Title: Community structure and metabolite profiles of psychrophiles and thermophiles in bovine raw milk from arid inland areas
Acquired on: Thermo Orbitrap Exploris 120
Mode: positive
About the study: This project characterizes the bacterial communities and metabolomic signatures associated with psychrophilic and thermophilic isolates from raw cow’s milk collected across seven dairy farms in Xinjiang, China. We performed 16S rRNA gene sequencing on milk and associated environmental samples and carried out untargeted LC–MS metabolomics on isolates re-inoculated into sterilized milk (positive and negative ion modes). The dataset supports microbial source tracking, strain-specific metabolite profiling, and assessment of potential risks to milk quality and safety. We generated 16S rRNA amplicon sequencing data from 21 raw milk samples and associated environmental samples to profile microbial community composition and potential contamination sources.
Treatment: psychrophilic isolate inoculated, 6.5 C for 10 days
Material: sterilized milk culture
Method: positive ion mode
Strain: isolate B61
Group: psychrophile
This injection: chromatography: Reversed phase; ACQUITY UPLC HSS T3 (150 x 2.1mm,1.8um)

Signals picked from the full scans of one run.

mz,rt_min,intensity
110.020,0.02,1.1e7
112.967,0.03,5.0e5
111.020,0.05,4.0e6
100.510,0.11,3.2e6
115.964,0.11,1.2e6
126.972,0.12,6.6e5
115.964,0.13,1.4e6
111.020,0.15,6.7e6
115.964,0.15,1.5e6
156.991,0.15,5.8e5
111.522,0.16,7.1e5
101.509,0.16,5.5e5
100.510,0.17,3.6e6
100.014,0.17,5.7e5
115.964,0.17,1.5e6
117.960,0.17,6.3e5
128.951,0.21,5.7e5
141.959,0.23,2.2e6
149.956,0.24,5.0e5
100.510,0.24,3.0e6
130.967,0.24,2.6e6
303.884,0.24,7.8e5
241.884,0.24,6.3e5
158.962,0.25,1.5e7
117.960,0.25,5.8e5
156.966,0.25,9.5e5
282.911,0.25,7.7e5
259.895,0.25,5.0e5
199.988,0.26,1.5e6
258.887,0.28,7.1e5
171.993,0.29,2.0e6
148.977,0.32,2.3e6
110.020,0.32,1.3e6
115.964,0.32,1.0e6
137.988,0.34,9.7e5
111.020,0.35,3.2e6
176.972,0.35,2.7e6
100.510,0.36,2.3e6
204.967,0.36,5.3e5
112.018,0.37,1.1e6
186.957,0.38,3.9e6
114.972,0.40,1.9e6
118.087,0.42,4.9e5
113.964,0.46,3.2e6
112.018,0.47,8.0e5
110.020,0.51,7.4e5
112.018,0.54,6.8e5
110.020,0.62,7.4e5
115.964,0.62,5.8e5
110.020,0.63,6.4e5
110.009,0.64,4.5e6
141.959,0.64,2.2e6
250.961,0.64,8.7e5
227.945,0.64,7.1e5
244.947,0.65,1.9e6
146.030,0.65,2.2e6
255.939,0.65,1.3e6
101.025,0.65,7.5e5
110.009,0.66,2.0e7
123.041,0.66,1.4e7
100.024,0.66,4.9e6
223.989,0.66,4.6e6
129.020,0.66,3.5e6
111.010,0.66,2.3e6
141.051,0.66,2.2e6
124.041,0.66,1.8e6
100.011,0.66,1.6e6
184.986,0.66,1.6e6
144.957,0.66,1.0e6
276.948,0.66,8.4e5
299.964,0.66,7.1e5
218.984,0.66,6.7e5
186.981,0.66,6.2e5
286.959,0.66,5.1e5
161.970,0.66,5.1e5
151.035,0.66,3.8e7
128.019,0.66,2.9e7
242.000,0.66,1.7e7
265.016,0.66,8.7e6
152.036,0.66,4.0e6
169.046,0.66,1.9e6
100.510,0.66,1.4e6
185.984,0.66,1.1e6
258.937,0.66,8.8e5
280.994,0.66,7.6e5
162.968,0.66,5.7e5
168.051,0.66,5.7e5
423.956,0.66,5.2e5
353.948,0.66,4.9e5
239.967,0.67,7.6e6
257.978,0.67,3.9e6
216.951,0.67,2.2e6
127.003,0.67,1.0e6
136.008,0.67,7.8e5
198.940,0.67,7.2e5
115.964,0.67,5.6e5
125.986,0.68,2.4e7
143.997,0.68,6.4e6
167.013,0.68,5.8e6
234.962,0.68,8.7e5
